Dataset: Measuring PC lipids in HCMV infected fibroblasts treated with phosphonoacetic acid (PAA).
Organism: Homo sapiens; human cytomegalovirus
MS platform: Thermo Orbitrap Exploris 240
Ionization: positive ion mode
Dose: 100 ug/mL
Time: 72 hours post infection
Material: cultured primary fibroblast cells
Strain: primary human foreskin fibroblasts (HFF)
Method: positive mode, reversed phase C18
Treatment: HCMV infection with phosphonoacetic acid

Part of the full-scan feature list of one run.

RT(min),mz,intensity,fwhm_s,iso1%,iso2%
12.42,230.2115,9.6e4,9,-,-
12.42,467.3824,9.0e4,10,-,-
12.43,1036.9256,3.7e5,13,74,25
12.43,994.8790,3.0e5,9,73,-
12.43,1372.2684,2.2e5,4,-,-
12.43,1008.8946,2.1e5,10,76,-
12.43,383.3672,1.9e5,9,-,-
12.43,677.6234,1.3e5,4,-,-
12.43,562.4464,1.3e5,14,-,-
12.43,958.7922,1.2e5,8,-,-
12.43,213.2042,6.5e4,7,-,-
12.45,715.5789,3.9e5,6,45,-
12.45,1089.8823,2.4e5,5,85,49
12.45,722.6634,1.9e5,5,-,-
12.45,610.6240,9.1e4,17,-,-
12.45,592.4572,8.9e4,8,-,-
12.45,786.5992,6.5e4,6,-,-
12.47,940.8324,2.7e5,7,56,-
12.47,882.7907,1.9e5,6,-,-
12.48,680.7028,1.0e5,11,-,-
12.48,907.2601,8.0e4,6,-,-
12.50,890.8171,8.2e5,8,66,-
12.50,975.9137,2.9e5,9,37,-
12.50,1794.4856,1.9e5,5,146,-
12.50,1824.4924,1.5e5,4,72,-
12.50,895.7723,1.2e5,6,-,-
12.50,834.7907,9.7e4,8,-,-
12.50,520.4361,7.6e4,13,-,-
12.50,545.4396,6.7e4,11,-,-
12.50,779.5926,6.4e4,13,-,-
12.51,812.7283,2.8e5,4,58,-
12.51,826.7435,1.8e5,4,-,-
12.51,675.6047,1.2e5,4,-,-
12.51,488.8722,1.1e5,11,-,-
12.51,468.3887,8.0e4,7,-,-
12.53,687.6050,3.8e5,7,49,-
12.53,766.7403,2.4e5,12,70,-
12.53,854.7746,1.8e5,4,-,-
12.53,775.6369,1.0e5,4,-,-
12.53,324.2466,9.6e4,7,-,-
12.53,240.2322,7.4e4,14,-,-
12.53,596.6086,6.6e4,17,-,-
12.55,908.8640,7.5e5,5,75,21
12.55,682.6497,4.5e5,6,56,-
12.55,978.8478,2.5e5,16,84,47
12.55,933.7877,2.3e5,15,64,-
12.55,908.8076,1.0e5,7,-,-
12.55,726.5031,8.9e4,8,-,-
12.55,703.5771,8.3e4,6,-,-
12.55,726.7030,7.9e4,6,-,-
12.56,971.8826,4.5e5,16,-,-
12.56,857.7566,3.9e5,5,46,-
12.56,698.2547,1.5e5,34,56,-
12.56,283.2630,1.1e5,18,-,-
12.56,874.7334,1.1e5,5,-,-
12.56,312.3260,8.6e4,11,-,-
12.58,790.7436,6.9e5,6,69,17
12.58,1012.9260,5.9e5,17,79,-
12.58,1015.9377,7.6e4,6,-,-
12.60,916.8319,3.9e5,9,60,-
12.60,741.5948,1.6e5,7,-,-
12.60,1115.8981,1.6e5,4,75,-
12.60,544.1381,6.6e4,5,-,-
12.61,970.8795,5.1e5,18,-,-
12.61,625.6434,2.0e5,21,-,-
12.61,202.1802,1.6e5,33,-,-
12.61,949.7623,1.6e5,12,-,-
12.61,561.1596,7.3e4,12,-,-
12.63,899.7463,4.3e5,6,62,-
12.63,1274.0490,1.2e5,5,-,-
12.63,966.8473,9.3e4,9,-,-
12.64,300.0723,7.6e4,12,-,-
12.66,820.5208,1.2e5,52,-,-
12.66,559.4936,1.2e5,21,-,-
12.66,906.2591,7.4e4,6,-,-
12.68,805.5496,1.7e5,69,-,-
12.68,562.4019,1.2e5,21,-,-
12.68,311.2344,1.2e5,42,-,-
12.68,558.4516,7.6e4,7,-,-
12.68,533.4017,6.7e4,9,-,-
12.69,996.8951,4.2e5,8,59,-
12.69,998.9102,3.9e5,17,76,-
12.69,802.7436,3.7e5,7,45,-
12.69,1024.9264,3.5e5,6,69,-
12.69,816.7589,2.8e5,6,47,-
12.69,1011.9141,1.9e5,7,-,-
12.69,834.2391,1.9e5,33,-,-
12.69,423.3258,1.2e5,49,-,-
12.69,496.4196,9.3e4,7,-,-
12.69,324.2467,8.6e4,38,-,-
12.69,498.2436,7.5e4,10,-,-
12.71,670.6492,7.0e5,5,53,12
12.71,788.7277,5.7e5,7,50,-
12.71,726.7117,5.5e5,6,-,-
12.71,1038.9423,5.2e5,10,63,-
12.71,740.7237,5.2e5,9,47,-
12.71,830.7750,4.7e5,6,58,-
12.71,925.7619,4.2e5,7,53,-
12.71,667.6903,3.4e5,12,-,-
12.71,751.6365,3.4e5,6,47,-
12.71,1870.5047,3.1e5,5,109,-
12.71,576.4173,3.0e5,46,41,-
12.71,566.8882,2.4e5,30,-,-
12.71,959.8034,2.0e5,8,51,-
12.71,1004.8642,1.3e5,11,57,-
12.71,800.5938,1.1e5,5,-,-
12.71,207.1856,8.9e4,13,-,-
12.71,614.4829,8.1e4,13,-,-
12.72,754.7428,7.0e5,6,60,21
12.72,1328.2206,5.5e5,4,118,-
12.72,727.7155,4.1e5,4,-,-
12.72,362.9262,2.2e5,30,-,-
12.72,1065.8819,2.0e5,5,78,-
12.72,386.3783,1.9e5,6,-,-
12.72,691.5789,1.6e5,5,57,-
12.72,876.8010,1.1e5,25,-,-
12.72,221.1172,1.1e5,32,-,-
12.72,640.6624,8.7e4,7,-,-
12.72,712.4860,7.1e4,31,-,-
12.74,279.0932,2.3e5,20,-,-
12.74,810.7914,1.6e5,4,-,-
12.74,243.2107,7.6e4,7,-,-
12.74,438.3787,7.2e4,46,-,-
12.76,1349.2814,6.4e5,4,80,39
12.76,1355.2406,2.8e5,4,-,-
12.76,866.8173,1.6e5,10,76,-
12.76,236.1726,9.2e4,13,-,-
12.76,540.4469,6.3e4,14,-,-
12.77,1375.2969,8.2e5,4,88,55
12.77,972.8946,6.3e5,10,77,-
12.77,717.5948,5.6e5,5,55,-
12.77,1000.9258,4.9e5,11,76,-
12.77,1091.8981,3.3e5,5,73,-
12.77,935.8023,2.8e5,7,-,-
12.77,951.7774,1.7e5,6,-,-
12.77,1047.9822,1.5e5,5,-,-
12.77,1022.9114,1.4e5,13,-,-
12.77,515.8910,1.2e5,29,-,-
12.77,687.2009,8.4e4,14,-,-
12.79,1014.9417,7.6e5,10,71,25
12.79,1380.2519,4.0e5,4,103,35
12.79,987.9136,3.6e5,7,-,-
12.79,942.8483,3.1e5,6,66,-
12.79,906.8836,1.5e5,8,-,-
12.79,549.2406,1.4e5,14,-,-
12.79,776.7273,1.4e5,4,-,-
12.79,593.5976,1.2e5,39,-,-
12.79,1064.9585,1.2e5,13,91,-
12.79,837.5960,1.0e5,4,-,-
12.79,422.3265,9.7e4,35,-,-
12.79,910.8233,9.2e4,9,-,-
12.79,835.2392,9.1e4,14,-,-
12.79,596.6086,8.6e4,54,-,-
12.79,790.5589,7.7e4,10,-,-
12.80,836.8064,4.1e5,6,62,-
12.80,734.6809,3.3e5,7,58,-
12.80,980.8631,2.8e5,12,-,-
12.80,920.9001,2.2e5,6,-,-
12.80,878.8527,1.8e5,7,-,-
12.80,680.7020,9.6e4,4,-,-
12.80,818.7727,9.5e4,11,-,-
12.80,582.8621,8.6e4,94,-,-
12.80,262.1519,7.3e4,8,-,-
12.82,892.8331,3.0e5,11,82,-
12.82,1023.9142,9.8e4,4,-,-
12.84,856.7902,4.6e5,5,65,-
12.84,814.7438,4.1e5,6,76,-
12.84,842.7742,2.8e5,4,64,-
12.84,828.7588,2.8e5,6,67,-
12.84,777.6525,2.0e5,5,-,-
12.84,799.7075,1.8e5,4,-,-
12.84,968.8631,1.1e5,11,-,-
12.84,793.6272,7.6e4,4,-,-
12.85,981.8655,1.7e5,14,-,-
12.87,946.9166,1.9e5,5,54,-
12.87,904.8696,1.8e5,7,66,-
12.87,230.2114,1.0e5,17,-,-
12.87,919.8877,8.8e4,6,-,-
12.87,918.8838,8.3e4,6,-,-
12.87,761.5880,7.1e4,7,-,-
12.88,862.8222,4.2e5,6,49,-
12.88,562.4462,8.6e4,16,-,-
12.88,980.2784,8.3e4,7,105,-
12.90,764.7278,7.1e5,6,53,-
12.90,806.7747,6.2e5,6,57,-
12.90,727.6365,4.1e5,6,44,-
12.90,778.7434,4.0e5,6,65,-
12.90,792.7592,3.7e5,5,49,-
12.90,932.8995,1.3e5,8,58,-
12.90,1943.5227,1.3e5,4,137,-
12.90,1003.9450,1.2e5,10,-,-
12.90,1971.5349,1.0e5,4,96,-
12.90,743.6101,9.2e4,5,-,-
12.90,517.4463,9.1e4,45,-,-
12.90,1050.9428,6.6e4,7,-,-
12.92,918.8485,3.1e5,8,74,-
12.92,311.2945,6.2e4,9,-,-
12.93,760.6967,1.1e5,6,-,-
12.93,680.7027,1.0e5,26,-,-
12.93,651.8662,9.3e4,13,-,-
12.93,467.4936,7.2e4,8,-,-
12.93,780.5687,6.4e4,12,-,-
12.93,584.4724,6.3e4,7,-,-
12.95,453.3668,9.4e4,41,-,-
12.96,964.9259,6.4e5,6,71,-
12.96,922.8796,5.2e5,6,67,22
12.96,936.8948,3.6e5,6,63,-
12.96,798.7119,1.7e5,5,55,-
12.96,1006.8791,1.3e5,9,55,-
12.98,956.8636,7.0e5,11,72,-
12.98,950.9076,3.6e5,10,65,-
12.98,1040.9579,3.2e5,8,79,26
12.98,885.7871,1.9e5,5,52,-
12.98,906.2591,9.6e4,36,-,-
12.98,431.2377,8.0e4,9,-,-
12.98,612.1822,6.9e4,7,-,-
13.00,998.9105,3.0e5,13,-,-
13.00,1027.9450,1.6e5,10,76,-
13.00,944.8640,1.6e5,8,91,-
13.00,1026.9414,1.5e5,12,-,-
13.00,715.6368,1.3e5,4,-,-
13.00,961.8193,9.9e4,8,96,-
13.00,888.8380,6.8e4,11,-,-
13.01,982.8794,3.0e5,11,-,-
13.01,752.7274,1.3e5,5,-,-
13.03,804.7592,7.2e5,6,61,-
13.03,976.9253,6.7e5,8,63,22
13.03,911.8039,2.4e5,6,64,-
13.03,710.6811,2.2e5,5,57,-
13.04,753.6517,6.0e5,6,57,17
13.04,962.9108,5.7e5,7,69,-
13.04,818.7749,5.4e5,6,70,22
13.04,769.6254,1.7e5,5,-,-
13.04,927.7777,1.2e5,5,-,-
13.04,1066.9736,1.2e5,14,67,-
13.04,1038.9426,7.6e4,12,-,-
13.04,300.0722,6.3e4,17,-,-
13.04,257.1823,6.2e4,7,-,-
13.06,1024.9263,8.4e4,7,-,-
13.08,988.9263,3.9e5,8,75,-
13.08,983.8821,1.7e5,15,-,-
13.08,1018.2883,1.1e5,4,-,-
13.09,974.9107,6.8e5,7,58,-
13.09,1016.9574,6.5e5,8,88,22
13.09,1002.9416,4.0e5,9,79,30
13.09,819.5166,3.0e5,16,-,-
13.09,937.8197,1.6e5,8,76,-
13.09,724.5339,9.7e4,12,-,-
13.09,497.3813,9.1e4,27,-,-
13.09,1052.9570,8.8e4,13,-,-
13.11,736.6964,1.6e5,4,-,-
13.11,240.2322,7.1e4,7,-,-
13.11,547.4183,6.6e4,13,-,-
13.11,512.4159,6.3e4,5,-,-
13.11,700.2524,6.3e4,9,-,-
13.12,262.1518,7.9e4,11,-,-
13.14,498.2436,7.2e4,19,-,-
13.14,894.8490,6.7e4,7,-,-
13.16,816.7591,5.3e5,6,61,-
13.16,830.7744,2.8e5,7,80,-
13.16,844.7907,2.6e5,6,51,-
13.16,1028.9577,1.9e5,8,95,-
13.16,835.2383,7.2e4,19,-,-
13.17,958.8792,6.7e5,10,81,29
13.17,858.8057,4.2e5,6,-,-
13.17,1042.9736,3.9e5,7,67,27
13.17,859.8091,3.7e5,6,21,-
13.17,1000.9268,3.1e5,8,72,-
13.17,779.6674,2.6e5,6,48,-
13.17,871.6478,1.4e5,17,72,-
13.17,862.6472,6.2e4,8,-,-
13.19,703.6360,1.4e5,4,-,-
13.19,740.7273,1.2e5,5,-,-
13.19,963.8349,9.6e4,9,-,-
13.19,795.6413,8.1e4,4,-,-
13.19,979.8086,7.2e4,6,-,-
13.19,685.4356,6.8e4,17,-,-
13.21,994.8590,1.1e5,6,-,-
13.21,354.8946,7.2e4,17,-,-
13.21,804.6038,6.8e4,10,-,-
13.22,948.9310,1.7e5,6,62,-
13.22,920.8639,1.3e5,7,-,-
13.22,531.4621,1.2e5,11,-,-
13.22,995.8621,1.2e5,5,-,-
13.22,894.8266,1.1e5,5,-,-
13.22,906.8855,9.2e4,5,-,-
13.22,300.0723,6.9e4,7,-,-
13.22,558.4514,6.7e4,17,-,-
13.22,800.5943,6.6e4,8,-,-
13.22,306.2904,6.5e4,4,-,-
13.24,729.6518,7.4e5,6,59,13
13.24,780.7592,5.4e5,6,66,-
13.24,794.7747,4.5e5,6,74,-
13.24,864.8381,2.3e5,8,73,-
13.24,745.6258,1.6e5,5,-,-
13.24,1008.8955,1.4e5,11,67,-
13.24,592.4571,1.0e5,33,-,-
13.24,804.7588,9.6e4,4,-,-
13.24,1030.9695,8.5e4,10,-,-
13.24,687.2010,7.9e4,40,-,-
13.24,545.4387,6.5e4,7,-,-
13.24,207.1855,6.2e4,24,-,-
13.25,762.7119,2.6e5,5,73,-
13.25,1055.2975,1.8e5,4,103,-
13.25,1056.7965,1.3e5,6,-,-
13.25,1119.9291,9.3e4,4,-,-
13.25,846.8013,8.2e4,9,-,-
13.25,856.7894,6.6e4,5,-,-
13.27,800.7279,2.6e5,6,72,-
13.27,946.8800,1.5e5,5,72,-
13.27,842.7752,1.0e5,7,-,-
13.27,533.4392,8.7e4,28,-,-
13.29,984.8948,2.9e5,9,68,41
13.30,1068.9895,1.5e5,11,-,-
13.30,920.8420,1.3e5,7,-,-
13.30,240.2322,7.9e4,15,-,-
13.32,970.8577,2.0e5,5,57,-
13.32,1026.9419,1.2e5,11,75,-
13.32,890.8542,1.0e5,6,-,-
13.32,624.8466,9.6e4,18,-,-
13.32,467.3824,8.1e4,39,-,-
13.32,612.1829,7.9e4,9,-,-
13.32,1040.9582,7.2e4,14,-,-
13.33,792.7591,6.3e5,6,59,-
13.33,834.8063,5.5e5,6,70,23
13.33,1054.9730,8.5e4,8,-,-
13.33,779.5572,7.7e4,8,-,-
13.35,755.6676,4.1e5,7,52,23
13.35,908.8643,3.3e5,7,74,26
13.35,806.7746,3.3e5,7,81,-
13.35,821.7936,2.6e5,5,-,-
13.35,992.9560,1.8e5,6,57,-
13.35,610.6244,6.7e4,7,-,-
13.37,972.8967,1.0e5,9,81,-
13.37,468.0054,1.0e5,8,-,-
13.37,964.9266,9.9e4,5,-,-
13.37,394.3462,7.3e4,12,-,-
13.38,826.7436,2.2e5,4,66,-
13.38,950.9105,1.8e5,6,41,-
13.38,298.2110,6.6e4,7,-,-
13.40,990.9424,2.1e5,9,74,-
13.40,238.1670,9.1e4,12,-,-
13.40,718.8378,6.4e4,7,-,-
13.40,236.1726,6.2e4,16,-,-
13.41,1018.9722,3.8e5,8,75,43
13.41,976.9261,3.3e5,7,83,-
13.41,1093.3075,2.0e5,4,-,-
13.41,1005.9610,1.6e5,6,40,-
13.41,206.1903,9.8e4,167,-,-
13.41,575.1747,8.6e4,7,-,-
13.41,217.1071,7.2e4,8,-,-
13.43,1010.9110,1.3e5,16,87,-
13.43,939.8348,1.1e5,6,-,-
13.45,702.8632,1.4e5,10,-,-
13.45,705.4206,8.8e4,22,-,-
13.45,626.2820,8.2e4,15,-,-
13.45,574.4466,6.3e4,14,-,-
13.46,738.7118,1.3e5,8,-,-
13.46,590.4776,1.2e5,16,-,-
13.46,431.2377,9.5e4,33,-,-
13.46,981.8244,7.4e4,7,-,-
13.48,832.7903,7.4e5,6,65,-
13.48,1044.9887,6.4e5,7,88,23
13.48,781.6831,6.1e5,6,59,-
13.48,1002.9421,5.4e5,7,72,-
13.48,846.8059,5.4e5,5,72,22
13.48,1030.9729,4.1e5,8,67,34
13.48,1016.9580,4.1e5,7,74,-
13.48,803.7394,2.9e5,6,73,-
13.48,797.6575,1.7e5,4,-,-
13.48,489.3129,9.8e4,21,-,-
13.48,488.8723,9.4e4,70,-,-
13.48,1172.9638,7.3e4,4,-,-
13.49,965.8501,1.6e5,6,58,-
13.49,447.3466,7.8e4,41,-,-
13.49,536.1647,7.2e4,15,-,-
13.49,907.2597,7.0e4,18,-,-
13.49,258.2700,6.5e4,13,-,-
13.51,277.1798,9.4e4,13,-,-
13.51,624.8466,9.0e4,15,-,-
13.53,764.7277,1.5e5,7,69,-
13.53,991.8663,1.3e5,10,-,-
13.53,719.4366,8.3e4,9,-,-
13.53,806.7747,7.6e4,6,-,-
13.54,1071.0045,4.3e5,7,76,28
13.54,1028.9581,3.6e5,7,84,-
13.54,1056.9899,2.8e5,6,65,-
13.54,1042.9740,2.5e5,7,76,-
13.54,530.4204,7.1e4,30,-,-
13.54,762.2190,6.6e4,12,-,-
13.54,217.1071,6.5e4,10,-,-
13.56,1129.3173,1.6e5,4,133,-
13.56,1095.0034,6.2e4,11,-,-
13.57,760.5849,5.8e5,4,-,-
13.57,802.7435,3.0e5,6,-,-
13.57,517.4464,8.1e4,52,-,-
13.59,886.8370,1.0e5,4,68,-
13.59,972.8742,9.3e4,10,86,-
13.59,845.7947,8.6e4,4,-,-
13.61,1037.9296,7.4e4,6,-,-
